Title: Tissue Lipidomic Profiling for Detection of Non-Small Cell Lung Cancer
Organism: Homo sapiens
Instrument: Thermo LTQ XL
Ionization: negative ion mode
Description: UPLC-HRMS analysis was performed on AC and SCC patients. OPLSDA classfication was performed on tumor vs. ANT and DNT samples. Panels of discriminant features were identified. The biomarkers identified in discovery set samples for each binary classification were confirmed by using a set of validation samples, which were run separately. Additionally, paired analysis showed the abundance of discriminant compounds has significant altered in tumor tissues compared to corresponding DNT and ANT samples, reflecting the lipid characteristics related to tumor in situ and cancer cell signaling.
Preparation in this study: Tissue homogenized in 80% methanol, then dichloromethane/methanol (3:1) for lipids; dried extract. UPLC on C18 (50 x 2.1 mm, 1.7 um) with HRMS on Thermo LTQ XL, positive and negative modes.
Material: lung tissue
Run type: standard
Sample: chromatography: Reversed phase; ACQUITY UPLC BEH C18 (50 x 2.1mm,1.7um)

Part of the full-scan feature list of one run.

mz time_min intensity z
134.894 12.70 2.3e4 -
278.093 12.70 2.2e4 -
507.112 12.70 1.9e4 -
206.047 12.70 1.8e4 -
135.970 12.72 3.6e4 -
134.046 12.72 2.2e4 -
248.955 12.72 2.2e4 -
221.030 12.72 2.1e4 -
257.955 12.72 1.9e4 -
139.998 12.72 1.8e4 -
372.902 12.72 1.5e4 -
326.866 12.74 4.0e4 -
158.892 12.74 2.9e4 -
223.798 12.74 2.6e4 -
134.024 12.74 2.2e4 -
514.894 12.74 2.2e4 -
343.066 12.74 2.0e4 -
439.077 12.76 4.0e4 -
111.019 12.76 3.6e4 -
163.039 12.76 3.6e4 -
180.030 12.76 3.0e4 -
360.954 12.76 2.7e4 -
440.889 12.76 2.5e4 -
307.146 12.76 2.2e4 -
381.088 12.76 2.2e4 -
221.082 12.76 1.9e4 -
288.937 12.76 1.9e4 -
168.030 12.76 1.7e4 -
136.014 12.78 3.9e4 -
363.010 12.78 2.9e4 -
396.892 12.78 2.5e4 -
190.062 12.78 2.3e4 -
181.004 12.78 2.0e4 -
257.842 12.80 2.7e4 -
295.013 12.80 2.2e4 -
239.058 12.80 1.8e4 -
318.738 12.82 5.3e4 -
143.035 12.82 4.0e4 -
201.113 12.82 3.2e4 -
201.940 12.82 2.6e4 -
396.113 12.82 2.5e4 -
199.849 12.82 2.1e4 -
247.810 12.82 1.9e4 -
255.844 12.84 4.7e4 -
125.023 12.84 3.3e4 -
218.047 12.84 2.2e4 -
208.062 12.84 2.1e4 -
127.003 12.86 2.8e4 -
221.800 12.86 2.8e4 -
259.934 12.86 2.6e4 -
168.905 12.86 2.2e4 -
144.922 12.86 2.2e4 -
353.201 12.86 2.1e4 -
251.023 12.86 2.0e4 -
166.907 12.88 3.4e4 -
324.869 12.88 3.4e4 -
539.054 12.88 3.3e4 -
483.098 12.88 2.5e4 -
225.041 12.88 2.2e4 -
182.988 12.88 2.0e4 -
310.090 12.90 2.4e4 -
326.188 12.90 1.9e4 -
607.043 12.92 3.8e4 -
262.979 12.92 2.8e4 -
795.564 12.92 1.9e4 -
168.989 12.92 1.8e4 -
187.026 12.94 2.7e4 -
202.939 12.94 2.4e4 -
103.039 12.94 2.3e4 -
255.072 12.96 2.8e4 -
185.035 12.96 2.2e4 -
195.030 12.96 1.7e4 -
184.062 12.98 4.1e4 -
507.112 12.98 2.8e4 -
177.019 12.98 2.8e4 -
547.048 12.98 2.2e4 -
248.956 12.98 2.1e4 -
250.965 12.98 1.8e4 -
230.956 13.00 2.7e4 -
212.046 13.00 2.2e4 -
342.129 13.00 1.8e4 -
285.967 13.04 3.5e4 -
223.798 13.04 3.4e4 -
136.039 13.04 3.1e4 -
221.047 13.04 2.8e4 -
328.864 13.04 2.8e4 -
187.051 13.04 2.1e4 -
182.921 13.04 2.1e4 -
139.014 13.06 4.9e4 -
199.062 13.06 4.2e4 -
439.077 13.06 3.8e4 -
200.046 13.06 2.7e4 -
178.993 13.06 2.7e4 -
724.912 13.06 2.4e4 -
262.978 13.06 2.3e4 -
253.044 13.06 2.1e4 -
142.050 13.06 2.0e4 -
201.077 13.06 2.0e4 -
219.009 13.06 1.9e4 -
249.078 13.06 1.9e4 -
289.013 13.08 4.0e4 -
160.014 13.08 2.7e4 -
266.040 13.08 2.5e4 -
208.977 13.08 2.0e4 -
187.014 13.08 1.7e4 -
124.003 13.10 3.7e4 -
317.051 13.10 2.9e4 -
191.046 13.10 2.9e4 -
453.087 13.10 2.7e4 -
193.029 13.11 3.5e4 -
152.064 13.11 2.9e4 -
345.062 13.11 2.6e4 -
291.034 13.11 2.2e4 -
226.966 13.15 3.3e4 -
292.056 13.15 3.3e4 -
186.887 13.15 2.1e4 -
191.057 13.15 2.0e4 -
324.869 13.17 3.8e4 -
167.985 13.17 2.8e4 -
115.039 13.19 3.5e4 -
150.030 13.19 2.9e4 -
200.954 13.19 2.9e4 -
251.023 13.19 2.4e4 -
547.049 13.19 2.3e4 -
169.086 13.19 2.0e4 -
294.953 13.19 1.9e4 -
217.014 13.21 5.0e4 -
153.030 13.21 3.4e4 -
558.925 13.21 1.9e4 -
314.953 13.23 4.0e4 -
185.081 13.23 3.5e4 -
211.882 13.23 3.1e4 -
667.063 13.25 4.8e4 -
173.831 13.25 4.3e4 -
264.767 13.25 4.2e4 -
505.099 13.25 3.3e4 -
168.056 13.25 3.1e4 -
493.049 13.25 2.1e4 -
175.051 13.25 2.1e4 -
112.998 13.27 3.0e4 -
110.023 13.27 2.8e4 -
512.991 13.27 2.6e4 -
212.057 13.27 2.5e4 -
530.178 13.27 2.4e4 -
150.019 13.29 4.7e4 -
271.228 13.29 4.6e4 -
147.029 13.29 4.3e4 -
808.993 13.29 3.8e4 -
222.028 13.29 3.1e4 -
516.988 13.29 3.1e4 -
399.068 13.29 3.1e4 -
166.040 13.29 3.0e4 -
532.178 13.29 2.9e4 -
368.937 13.29 2.6e4 -
131.070 13.31 3.4e4 -
411.126 13.31 2.5e4 -
225.061 13.31 2.4e4 -
193.029 13.33 4.8e4 -
325.956 13.33 4.1e4 -
164.035 13.33 4.1e4 -
219.009 13.33 3.1e4 -
309.174 13.35 5.2e4 -
134.894 13.35 4.8e4 -
171.834 13.35 4.3e4 -
116.034 13.35 3.6e4 -
204.030 13.35 3.3e4 -
311.202 13.35 3.3e4 -
539.053 13.35 2.9e4 -
125.899 13.35 2.2e4 -
323.060 13.37 4.0e4 -
342.129 13.37 3.7e4 -
154.040 13.37 3.7e4 -
813.626 13.37 3.6e4 -
341.050 13.37 3.4e4 -
147.027 13.39 4.6e4 -
561.038 13.39 4.3e4 -
112.003 13.39 4.1e4 -
321.211 13.39 2.9e4 -
295.048 13.41 5.2e4 -
163.051 13.41 5.1e4 -
200.954 13.41 4.8e4 -
280.997 13.41 4.6e4 -
211.882 13.41 3.8e4 -
792.899 13.41 3.4e4 -
452.923 13.41 3.3e4 -
201.113 13.41 3.2e4 -
192.890 13.41 3.1e4 -
180.030 13.41 2.6e4 -
505.029 13.41 2.5e4 -
607.044 13.43 5.6e4 -
529.369 13.43 5.0e4 -
181.139 13.43 5.0e4 -
113.017 13.43 4.5e4 -
873.594 13.43 4.4e4 -
705.578 13.43 4.1e4 -
161.010 13.43 4.0e4 -
279.010 13.43 3.1e4 -
331.973 13.43 2.9e4 -
214.999 13.43 2.6e4 -
397.057 13.45 5.6e4 -
361.057 13.45 5.3e4 -
442.894 13.45 3.5e4 -
682.488 13.45 3.1e4 -
159.019 13.45 3.1e4 -
219.878 13.45 2.8e4 -
167.985 13.45 2.6e4 -
255.929 13.47 3.8e4 -
700.604 13.47 3.8e4 -
252.039 13.47 3.7e4 -
124.014 13.47 2.7e4 -
130.991 13.47 2.5e4 -
136.014 13.49 3.4e4 -
131.070 13.49 3.4e4 -
734.609 13.49 3.3e4 -
257.969 13.49 3.0e4 -
228.960 13.49 2.8e4 -
727.623 13.51 4.9e4 -
308.952 13.51 4.7e4 -
517.073 13.51 4.6e4 -
828.594 13.51 4.0e4 -
211.062 13.51 3.9e4 -
714.493 13.51 3.9e4 -
417.126 13.51 3.7e4 -
368.890 13.51 3.6e4 -
740.642 13.52 5.4e4 1
481.123 13.52 5.0e4 -
467.055 13.52 5.0e4 -
701.606 13.52 4.4e4 -
219.052 13.52 4.2e4 -
265.951 13.52 3.5e4 -
363.010 13.54 4.9e4 -
757.632 13.54 4.5e4 -
286.970 13.54 3.8e4 -
767.533 13.54 3.7e4 -
166.924 13.54 3.7e4 -
135.055 13.54 3.6e4 -
153.030 13.54 2.9e4 -
255.922 13.54 2.4e4 -
530.178 13.56 5.7e4 -
221.154 13.56 5.1e4 -
255.072 13.56 4.2e4 -
278.040 13.56 4.0e4 -
149.023 13.56 3.8e4 -
221.082 13.56 3.1e4 -
407.169 13.58 5.0e4 -
704.598 13.58 4.8e4 -
483.098 13.58 4.7e4 -
377.061 13.58 4.3e4 -
118.003 13.58 4.1e4 -
157.040 13.58 3.8e4 -
112.998 13.58 3.8e4 -
775.171 13.58 3.3e4 -
783.618 13.60 5.5e4 -
178.014 13.60 5.1e4 -
120.019 13.60 5.0e4 -
411.385 13.60 4.8e4 -
110.023 13.60 3.9e4 -
327.072 13.60 3.8e4 -
189.888 13.60 3.3e4 -
229.916 13.60 3.3e4 -
124.998 13.60 2.7e4 -
183.031 13.62 4.9e4 -
516.989 13.62 4.6e4 -
470.152 13.62 4.2e4 -
517.990 13.62 3.9e4 -
166.014 13.62 3.5e4 -
196.062 13.64 2.8e4 -
101.980 13.66 4.6e4 -
232.915 13.66 4.0e4 -
219.009 13.66 3.4e4 -
736.137 13.66 3.4e4 -
152.064 13.68 4.0e4 -
262.769 13.68 4.0e4 -
626.913 13.68 3.4e4 -
182.046 13.68 3.3e4 -
185.081 13.68 3.3e4 -
829.600 13.68 3.2e4 -
146.898 13.68 3.2e4 -
677.585 13.68 3.1e4 -
295.082 13.70 5.4e4 -
222.878 13.70 4.9e4 -
219.878 13.70 4.7e4 -
607.046 13.70 4.3e4 -
345.062 13.70 4.3e4 -
455.061 13.70 3.9e4 -
576.100 13.70 3.4e4 -
260.772 13.70 3.3e4 -
842.610 13.70 3.0e4 -
116.034 13.72 5.5e4 -
252.039 13.72 5.2e4 -
197.852 13.72 3.9e4 -
131.070 13.72 3.7e4 -
178.948 13.72 3.4e4 -
664.573 13.72 3.2e4 -
181.004 13.74 5.3e4 -
235.063 13.74 4.7e4 -
344.117 13.74 4.6e4 -
305.937 13.74 4.5e4 -
196.044 13.74 4.5e4 -
333.938 13.74 4.4e4 -
307.934 13.74 4.3e4 -
714.622 13.74 3.9e4 -
215.837 13.74 3.3e4 -
295.026 13.76 5.6e4 -
421.016 13.76 5.6e4 -
682.488 13.76 4.8e4 -
150.019 13.76 4.2e4 -
149.045 13.76 3.9e4 -
164.046 13.76 3.8e4 -
699.915 13.76 3.8e4 -
151.039 13.76 3.4e4 -
772.651 13.76 2.9e4 -
163.039 13.76 2.8e4 -
307.146 13.78 5.0e4 -
766.618 13.78 4.9e4 -
440.026 13.78 4.6e4 -
189.030 13.78 4.1e4 -
799.558 13.78 3.9e4 -
174.030 13.78 3.8e4 -
103.039 13.78 3.0e4 -
135.044 13.78 2.6e4 -
170.071 13.78 2.3e4 -
325.078 13.80 5.1e4 -
467.055 13.80 3.6e4 -
217.014 13.82 5.2e4 -
512.990 13.82 4.3e4 -
689.585 13.82 3.8e4 -
505.099 13.84 4.7e4 -
635.293 13.84 3.9e4 -
341.050 13.84 3.9e4 -
507.112 13.84 3.8e4 -
161.010 13.84 3.4e4 -
249.047 13.84 3.3e4 -
234.929 13.84 3.3e4 -
721.201 13.84 3.1e4 -
139.014 13.86 5.5e4 -
154.014 13.88 4.6e4 -
116.920 13.88 3.8e4 -
318.738 13.88 3.2e4 -
764.602 13.90 5.2e4 -
159.030 13.90 4.4e4 -
236.029 13.90 4.0e4 -
118.029 13.90 3.5e4 -
186.887 13.90 3.3e4 -
320.963 13.90 3.3e4 -
812.624 13.92 4.6e4 -
446.907 13.92 4.2e4 -
131.070 13.92 4.0e4 -
499.129 13.92 3.5e4 -
159.978 13.92 3.5e4 -
425.142 13.92 2.8e4 -
487.109 13.94 3.2e4 -
483.098 13.96 3.8e4 -
377.061 13.96 3.6e4 -
174.067 13.96 3.4e4 -
828.593 13.98 5.9e4 -
165.030 13.98 3.1e4 -
143.024 14.00 4.8e4 -
161.885 14.00 4.6e4 -
317.050 14.00 4.5e4 -
702.619 14.00 4.3e4 -
265.088 14.00 3.8e4 -
135.055 14.00 3.7e4 -
775.171 14.00 3.7e4 -
448.075 14.00 3.5e4 -
453.087 14.00 3.1e4 -
139.003 14.00 2.9e4 -
149.023 14.01 4.5e4 -
110.023 14.01 3.6e4 -
517.991 14.01 3.3e4 -
211.062 14.01 3.0e4 -
134.894 14.03 4.7e4 -
512.990 14.03 4.0e4 -
188.046 14.03 3.4e4 -
255.930 14.03 3.3e4 -
228.960 14.03 2.5e4 -
755.658 14.05 5.7e4 -
163.998 14.05 5.7e4 -
768.673 14.05 5.6e4 -
212.911 14.05 5.1e4 -
727.623 14.05 4.9e4 -
280.997 14.05 4.9e4 -
677.546 14.05 4.1e4 -
340.204 14.05 3.6e4 -
125.023 14.05 3.1e4 -
700.604 14.07 5.6e4 -
219.052 14.07 4.5e4 -
127.037 14.07 4.4e4 -
151.039 14.07 3.7e4 -
147.055 14.07 3.5e4 -
482.929 14.07 3.2e4 -
307.067 14.07 3.1e4 -
976.974 14.07 3.0e4 -
606.103 14.09 5.6e4 -
452.923 14.09 5.0e4 -
331.973 14.09 4.9e4 -
279.995 14.09 4.9e4 -
650.912 14.09 4.8e4 -
150.019 14.09 4.1e4 -
229.916 14.09 4.1e4 -
